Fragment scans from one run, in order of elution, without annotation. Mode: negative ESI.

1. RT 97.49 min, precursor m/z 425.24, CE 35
|m/z (Th)|intensity|
|---|---|
|179.19|3|
|197.36|3|
|203.16|5|
|207.16|3|
|231.12|4|
|257.40|4|
|301.38|4|
|311.11|6|
|320.98|6|
|323.41|9|
|325.37|4|
|335.29|11|
|337.20|3|
|339.36|6|
|353.41|46|
|355.41|5|
|363.50|12|
|365.69|11|
|366.87|16|
|367.56|5|
|368.53|4|
|371.04|16|
|378.14|6|
|379.26|18|
|380.73|11|
|381.48|24|
|382.28|3|
|388.00|8|
|389.11|8|
|396.69|3|
|402.40|14|
|405.08|4|
|407.17|100|
|407.86|15|
|408.53|8|
|409.98|14|

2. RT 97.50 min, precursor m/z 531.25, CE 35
|m/z (Th)|intensity|
|---|---|
|168.91|17|
|235.11|6|
|241.99|5|
|242.75|10|
|243.89|19|
|245.08|4|
|258.03|9|
|270.82|7|
|281.23|3|
|285.02|15|
|299.16|22|
|337.36|3|
|341.14|6|
|382.88|4|
|411.25|4|
|415.12|6|
|432.06|9|
|434.92|16|
|445.22|4|
|451.53|5|
|457.79|8|
|459.59|5|
|463.25|7|
|475.40|11|
|477.63|15|
|485.18|6|
|488.14|3|
|493.34|6|
|494.98|7|
|496.24|100|
|497.38|5|
|502.71|5|
|513.11|66|
|514.46|27|
|516.99|21|
|531.13|22|

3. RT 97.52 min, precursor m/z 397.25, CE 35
|m/z (Th)|intensity|
|---|---|
|190.86|1|
|194.99|2|
|227.16|3|
|239.29|3|
|249.58|1|
|279.29|2|
|281.09|8|
|293.30|1|
|297.47|4|
|308.99|1|
|311.32|3|
|313.06|3|
|315.64|2|
|325.32|48|
|335.44|6|
|336.40|2|
|337.30|2|
|339.15|11|
|343.33|100|
|351.60|10|
|353.20|28|
|354.06|4|
|356.42|2|
|359.18|2|
|361.30|4|
|361.97|1|
|377.47|7|
|378.84|36|
|379.69|33|
|380.38|2|
|397.16|3|

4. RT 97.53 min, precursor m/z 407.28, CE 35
|m/z (Th)|intensity|
|---|---|
|329.35|2|
|343.37|3|
|361.12|1|
|389.34|100|

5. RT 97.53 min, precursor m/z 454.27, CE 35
|m/z (Th)|intensity|
|---|---|
|201.02|2|
|408.37|100|
|435.30|2|
|436.19|5|

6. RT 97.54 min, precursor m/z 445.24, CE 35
|m/z (Th)|intensity|
|---|---|
|131.00|2|
|243.15|5|
|253.38|2|
|259.25|5|
|271.29|81|
|277.20|10|
|283.22|3|
|318.01|4|
|319.44|4|
|331.32|5|
|337.12|4|
|339.49|3|
|346.47|3|
|349.13|8|
|353.14|9|
|355.25|4|
|357.34|2|
|361.07|2|
|371.15|2|
|372.79|4|
|376.71|3|
|381.08|100|
|383.76|2|
|387.52|3|
|388.37|18|
|389.55|18|
|398.68|2|
|400.78|4|
|407.37|9|
|409.23|19|
|413.29|3|
|427.00|18|
|427.70|21|
|429.38|3|
|430.20|2|
|438.21|2|

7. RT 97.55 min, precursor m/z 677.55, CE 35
|m/z (Th)|intensity|
|---|---|
|197.26|2|
|226.33|2|
|255.18|9|
|271.31|96|
|331.39|9|
|335.19|4|
|345.25|2|
|381.98|4|
|389.70|5|
|393.19|2|
|395.09|19|
|403.52|4|
|411.02|18|
|412.03|2|
|459.00|16|
|467.46|3|
|479.57|2|
|515.94|17|
|545.37|6|
|557.84|2|
|574.80|6|
|589.41|6|
|593.21|2|
|605.11|16|
|607.21|15|
|613.31|6|
|625.27|5|
|633.56|12|
|635.34|3|
|636.28|3|
|643.43|11|
|657.36|15|
|661.38|100|
|662.27|10|
|669.05|5|
|670.90|3|

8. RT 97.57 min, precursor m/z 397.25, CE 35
|m/z (Th)|intensity|
|---|---|
|126.87|2|
|170.97|1|
|191.08|2|
|192.25|4|
|195.00|4|
|207.13|5|
|223.43|3|
|230.99|2|
|233.22|2|
|283.19|1|
|285.04|3|
|314.23|3|
|317.30|2|
|319.60|1|
|323.63|10|
|325.46|75|
|327.28|3|
|329.30|5|
|334.99|10|
|335.65|1|
|337.58|3|
|343.29|100|
|345.20|1|
|352.14|4|
|353.43|28|
|358.98|3|
|361.29|18|
|362.14|3|
|365.53|2|
|369.41|5|
|377.37|5|
|379.02|85|
|379.82|44|
|381.41|6|
|397.24|15|

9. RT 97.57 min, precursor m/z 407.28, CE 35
|m/z (Th)|intensity|
|---|---|
|329.43|2|
|343.39|3|
|361.03|2|
|389.33|100|

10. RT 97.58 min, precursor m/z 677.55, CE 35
|m/z (Th)|intensity|
|---|---|
|271.31|100|
|311.26|7|
|389.29|3|
|391.25|5|
|407.29|7|
|410.84|17|
|427.24|8|
|436.94|11|
|528.80|10|
|537.78|11|
|544.70|6|
|551.00|3|
|565.00|5|
|575.30|6|
|579.18|9|
|591.30|6|
|599.43|7|
|605.48|36|
|607.49|6|
|614.84|9|
|619.18|14|
|632.59|20|
|633.33|28|
|634.02|14|
|635.88|29|
|637.07|14|
|642.90|14|
|650.54|5|
|660.27|21|
|660.97|59|
|661.66|76|
|662.53|5|

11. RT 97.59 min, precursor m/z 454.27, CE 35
|m/z (Th)|intensity|
|---|---|
|201.00|1|
|407.39|17|
|408.39|100|
|435.89|6|
|436.91|1|
|437.94|1|

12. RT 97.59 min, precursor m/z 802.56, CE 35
|m/z (Th)|intensity|
|---|---|
|458.13|3|
|465.60|1|
|470.08|2|
|472.05|5|
|537.33|1|
|679.52|1|
|692.73|1|
|696.75|1|
|711.59|3|
|730.41|7|
|742.62|100|
|756.66|5|
|758.52|4|
|783.29|3|
|784.41|4|
|785.64|2|
|792.87|3|

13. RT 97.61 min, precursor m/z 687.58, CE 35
|m/z (Th)|intensity|
|---|---|
|325.14|2|
|405.43|1|
|433.20|2|
|559.26|2|
|641.81|100|
|664.08|1|
|668.77|1|
|669.62|5|
|671.33|4|
|672.59|2|
|687.92|2|

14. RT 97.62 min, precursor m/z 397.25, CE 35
|m/z (Th)|intensity|
|---|---|
|129.06|2|
|151.08|3|
|154.88|2|
|245.18|2|
|249.32|2|
|250.93|2|
|261.03|1|
|263.22|1|
|280.96|5|
|283.35|1|
|299.47|2|
|307.59|1|
|311.32|2|
|313.00|10|
|325.40|41|
|335.28|7|
|338.08|7|
|339.28|6|
|343.40|89|
|351.30|8|
|353.25|53|
|354.02|3|
|354.66|8|
|361.17|4|
|361.84|4|
|367.18|3|
|370.18|3|
|377.31|11|
|378.96|100|
|379.98|38|

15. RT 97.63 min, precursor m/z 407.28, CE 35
|m/z (Th)|intensity|
|---|---|
|329.38|1|
|343.38|4|
|389.36|100|

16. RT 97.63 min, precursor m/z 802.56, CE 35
|m/z (Th)|intensity|
|---|---|
|279.33|3|
|456.47|2|
|472.05|5|
|533.17|2|
|654.83|3|
|685.42|4|
|739.12|5|
|742.54|100|
|756.54|13|
|766.64|3|
|774.76|1|
|782.25|1|
|785.04|3|
|785.89|1|
|787.84|2|

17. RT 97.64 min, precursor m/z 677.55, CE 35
|m/z (Th)|intensity|
|---|---|
|229.11|18|
|241.13|9|
|271.18|100|
|299.58|12|
|371.28|11|
|407.79|18|
|411.09|33|
|411.90|9|
|460.68|48|
|493.02|40|
|495.36|14|
|513.00|14|
|526.89|10|
|543.82|42|
|548.35|13|
|581.45|17|
|593.28|14|
|594.44|23|
|599.75|13|
|602.43|12|
|606.81|11|
|607.51|15|
|614.59|11|
|617.51|34|
|621.52|12|
|623.18|27|
|632.86|43|
|635.15|21|
|636.19|19|
|641.79|10|
|656.56|10|
|657.41|20|
|660.32|15|
|661.28|30|
|662.08|58|
|662.81|12|

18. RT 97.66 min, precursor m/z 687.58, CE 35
|m/z (Th)|intensity|
|---|---|
|433.11|1|
|560.34|1|
|568.34|1|
|626.37|2|
|627.30|1|
|633.58|2|
|641.73|100|
|651.71|1|
|669.15|5|
|670.12|2|
|672.31|2|
|681.18|2|
|687.93|3|

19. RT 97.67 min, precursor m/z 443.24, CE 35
|m/z (Th)|intensity|
|---|---|
|157.21|1|
|185.07|2|
|223.13|2|
|227.31|2|
|235.24|1|
|239.52|3|
|260.36|2|
|271.28|48|
|295.14|3|
|323.16|3|
|329.48|2|
|335.27|2|
|339.03|4|
|349.08|5|
|351.07|2|
|353.26|5|
|355.30|3|
|366.76|1|
|370.24|2|
|371.46|3|
|373.59|2|
|381.07|100|
|382.45|7|
|388.41|19|
|389.41|21|
|390.45|7|
|391.29|7|
|398.75|9|
|401.37|19|
|407.68|4|
|409.36|9|
|413.23|2|
|415.16|3|
|426.07|4|
|427.42|27|
|428.88|2|

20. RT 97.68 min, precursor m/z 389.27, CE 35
|m/z (Th)|intensity|
|---|---|
|371.33|100|
|372.33|12|
|373.33|11|

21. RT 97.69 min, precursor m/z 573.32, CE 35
|m/z (Th)|intensity|
|---|---|
|443.01|4|
|469.38|1|
|481.15|2|
|495.92|2|
|501.33|2|
|513.47|1|
|517.66|1|
|519.48|100|
|527.30|1|
|529.06|18|
|555.31|14|
|556.23|4|
|573.04|2|

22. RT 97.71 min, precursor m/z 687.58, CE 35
|m/z (Th)|intensity|
|---|---|
|559.53|2|
|641.21|6|
|641.83|100|
|669.27|2|
|671.14|2|
|672.51|2|

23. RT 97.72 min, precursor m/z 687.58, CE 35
|m/z (Th)|intensity|
|---|---|
|381.35|3|
|418.90|1|
|434.22|1|
|467.61|2|
|471.17|2|
|478.54|2|
|505.06|1|
|581.13|9|
|599.54|1|
|606.47|3|
|612.68|3|
|620.27|1|
|628.52|3|
|641.75|17|
|642.76|100|
|643.81|4|
|652.63|3|
|656.70|1|
|670.79|3|
|671.88|4|
|673.32|8|
|679.32|2|

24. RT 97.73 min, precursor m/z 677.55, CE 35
|m/z (Th)|intensity|
|---|---|
|268.80|15|
|347.38|11|
|348.15|24|
|382.66|20|
|393.33|83|
|394.01|8|
|396.83|13|
|412.95|7|
|421.31|18|
|494.34|5|
|525.08|21|
|537.32|10|
|553.60|22|
|562.93|11|
|580.39|65|
|593.23|9|
|604.50|18|
|611.34|50|
|617.61|6|
|632.37|63|
|634.19|83|
|637.27|20|
|639.07|9|
|642.19|10|
|651.22|16|
|659.12|41|
|659.96|90|
|661.14|55|
|661.93|100|
|663.05|54|
|664.92|65|
|668.90|35|

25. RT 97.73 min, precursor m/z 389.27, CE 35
|m/z (Th)|intensity|
|---|---|
|371.32|100|
|372.38|13|
|373.38|12|

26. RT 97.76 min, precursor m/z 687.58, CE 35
|m/z (Th)|intensity|
|---|---|
|381.20|2|
|394.19|1|
|460.59|1|
|463.43|2|
|493.96|1|
|496.20|1|
|542.32|3|
|547.11|2|
|581.31|10|
|609.42|2|
|624.47|2|
|627.34|2|
|630.65|1|
|641.62|15|
|642.81|100|
|652.80|2|
|665.58|4|
|670.80|7|
|671.86|1|
|673.26|3|

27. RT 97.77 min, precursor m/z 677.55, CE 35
|m/z (Th)|intensity|
|---|---|
|343.37|11|
|345.06|14|
|348.00|14|
|378.11|29|
|400.18|6|
|412.14|11|
|412.90|18|
|417.23|24|
|458.73|10|
|473.50|18|
|549.38|24|
|571.64|17|
|588.28|5|
|590.43|6|
|594.18|34|
|597.19|32|
|606.25|65|
|608.79|23|
|613.35|12|
|614.25|13|
|625.10|31|
|632.32|67|
|632.98|17|
|633.70|66|
|634.70|100|
|636.66|26|
|637.34|19|
|642.36|69|
|650.83|29|
|651.48|19|
|659.58|13|
|660.45|49|
|661.16|30|
|672.76|16|
|677.75|41|

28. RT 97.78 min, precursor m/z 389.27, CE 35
|m/z (Th)|intensity|
|---|---|
|343.39|1|
|345.34|1|
|353.22|1|
|371.30|100|
|372.27|11|
|373.46|11|
|374.29|2|

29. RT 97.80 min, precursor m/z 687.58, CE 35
|m/z (Th)|intensity|
|---|---|
|357.92|2|
|364.45|1|
|504.20|2|
|580.94|8|
|598.04|2|
|602.84|2|
|621.14|2|
|625.22|2|
|628.34|1|
|630.56|4|
|642.64|100|
|652.26|2|
|656.96|2|
|660.08|2|
|669.68|1|
|670.61|10|
|673.37|1|

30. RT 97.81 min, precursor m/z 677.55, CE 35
|m/z (Th)|intensity|
|---|---|
|273.02|4|
|353.22|37|
|367.31|19|
|374.47|12|
|410.90|12|
|436.07|5|
|469.25|10|
|483.57|25|
|522.66|20|
|529.57|33|
|554.46|16|
|587.59|20|
|595.89|34|
|606.04|4|
|606.68|8|
|608.99|16|
|610.28|23|
|615.76|54|
|616.59|9|
|618.96|15|
|630.75|13|
|632.27|100|
|633.04|13|
|634.86|18|
|642.40|10|
|660.24|74|
|660.96|18|
|662.08|9|
|669.21|22|
|671.60|15|

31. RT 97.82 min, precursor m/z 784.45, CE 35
|m/z (Th)|intensity|
|---|---|
|243.05|2|
|440.20|4|
|452.26|5|
|454.26|100|
|455.36|60|
|457.24|4|
|513.78|3|
|584.35|1|
|586.39|2|
|605.89|3|
|717.49|1|
|721.22|1|
|722.60|2|
|731.20|4|
|739.08|4|
|740.42|2|
|741.48|2|
|745.80|1|
|748.68|13|
|749.62|17|
|757.52|1|
|767.13|7|
|768.12|9|

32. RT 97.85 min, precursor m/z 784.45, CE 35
|m/z (Th)|intensity|
|---|---|
|426.07|1|
|439.95|5|
|452.28|2|
|454.19|100|
|455.21|47|
|455.85|3|
|518.72|2|
|521.81|1|
|533.18|2|
|717.59|4|
|727.14|2|
|739.89|3|
|740.77|3|
|741.59|4|
|742.96|2|
|747.63|3|
|748.41|9|
|749.71|19|
|767.23|18|
|768.20|12|

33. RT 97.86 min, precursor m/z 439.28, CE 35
|m/z (Th)|intensity|
|---|---|
|185.27|5|
|207.18|7|
|215.29|11|
|239.36|6|
|253.14|7|
|273.28|23|
|291.23|18|
|297.25|12|
|309.32|6|
|315.23|5|
|331.16|10|
|333.35|38|
|339.26|12|
|347.21|7|
|351.65|11|
|352.33|12|
|353.97|11|
|355.14|25|
|367.56|22|
|371.24|28|
|375.26|6|
|376.87|22|
|377.68|15|
|381.42|9|
|387.23|19|
|391.25|6|
|393.17|9|
|394.06|27|
|395.19|44|
|396.06|15|
|403.41|48|
|404.37|6|
|419.37|8|
|420.83|22|
|421.50|100|
|423.25|6|

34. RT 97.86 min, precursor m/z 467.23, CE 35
|m/z (Th)|intensity|
|---|---|
|403.46|1|
|421.31|2|
|448.37|4|
|449.37|100|
|450.35|24|
|451.38|5|

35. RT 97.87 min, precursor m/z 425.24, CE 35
|m/z (Th)|intensity|
|---|---|
|229.04|2|
|249.30|2|
|277.54|11|
|281.58|1|
|286.98|2|
|293.36|4|
|295.58|5|
|305.09|2|
|315.42|3|
|327.27|3|
|335.21|3|
|337.23|3|
|339.38|5|
|343.22|2|
|345.32|1|
|351.42|3|
|353.49|26|
|357.14|3|
|363.50|8|
|365.86|5|
|367.35|11|
|371.00|6|
|379.49|22|
|381.29|21|
|382.19|7|
|384.93|2|
|387.60|9|
|389.34|13|
|393.52|1|
|399.40|8|
|405.13|2|
|407.22|100|
|407.85|6|
|408.49|8|
|409.29|3|
|410.79|18|

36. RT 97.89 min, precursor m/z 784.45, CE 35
|m/z (Th)|intensity|
|---|---|
|437.41|2|
|439.44|3|
|440.43|1|
|454.28|100|
|455.23|54|
|471.54|1|
|517.50|1|
|542.24|2|
|679.14|1|
|693.12|2|
|695.55|1|
|726.18|2|
|727.35|1|
|729.86|4|
|731.49|1|
|739.38|2|
|740.37|3|
|741.75|3|
|743.48|2|
|748.61|14|
|749.62|17|
|767.38|9|
|768.41|1|
|776.79|4|

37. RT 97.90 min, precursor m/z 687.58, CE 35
|m/z (Th)|intensity|
|---|---|
|280.23|2|
|299.30|3|
|405.52|2|
|431.22|2|
|455.26|2|
|463.33|4|
|484.38|2|
|581.09|18|
|582.29|6|
|584.87|3|
|597.74|2|
|603.56|2|
|605.31|10|
|606.23|7|
|609.65|2|
|610.30|2|
|615.25|3|
|625.53|3|
|629.28|2|
|631.29|4|
|641.34|3|
|642.41|5|
|643.78|100|
|644.99|8|
|645.68|5|
|646.42|13|
|647.34|3|
|653.52|3|
|654.44|2|
|669.26|4|
|671.18|4|
|671.89|10|
|672.56|1|
|673.35|7|

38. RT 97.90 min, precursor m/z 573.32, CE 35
|m/z (Th)|intensity|
|---|---|
|304.95|1|
|321.06|1|
|321.82|1|
|359.19|2|
|365.29|1|
|443.13|3|
|444.26|2|
|449.35|2|
|457.54|1|
|480.96|1|
|487.63|1|
|498.46|1|
|519.49|100|
|526.99|1|
|529.10|19|
|533.31|1|
|554.80|19|
|555.81|6|

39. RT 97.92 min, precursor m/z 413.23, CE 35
|m/z (Th)|intensity|
|---|---|
|153.10|6|
|159.14|3|
|169.02|4|
|209.04|2|
|232.09|2|
|241.88|3|
|263.23|15|
|269.41|6|
|283.17|6|
|290.90|4|
|299.22|2|
|303.36|5|
|328.47|6|
|339.39|100|
|341.42|51|
|343.39|12|
|346.01|3|
|349.42|3|
|351.71|5|
|355.07|25|
|355.75|7|
|357.45|7|
|359.27|10|
|365.43|5|
|366.40|14|
|367.17|16|
|367.93|6|
|369.12|20|
|377.22|5|
|379.42|5|
|393.30|5|
|394.59|35|
|395.31|27|
|397.17|7|
|398.36|8|
|413.04|89|

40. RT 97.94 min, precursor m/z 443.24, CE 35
|m/z (Th)|intensity|
|---|---|
|153.13|4|
|175.82|4|
|178.80|2|
|229.51|3|
|247.04|3|
|255.47|2|
|258.20|6|
|267.05|4|
|277.29|3|
|286.49|2|
|293.00|8|
|294.30|2|
|297.54|2|
|310.69|5|
|317.35|2|
|335.42|7|
|337.30|11|
|351.42|9|
|353.40|23|
|355.29|17|
|357.40|2|
|371.33|5|
|381.40|3|
|383.32|2|
|385.25|10|
|387.40|100|
|388.65|2|
|389.35|24|
|397.21|3|
|399.29|18|
|401.20|5|
|407.43|11|
|415.08|2|
|424.68|21|
|425.57|20|
|427.29|11|

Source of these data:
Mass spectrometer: LTQ-FT (Thermo Fisher Scientific)
Sample: blank injection
Study: LC-MS analysis of parsley
Accession: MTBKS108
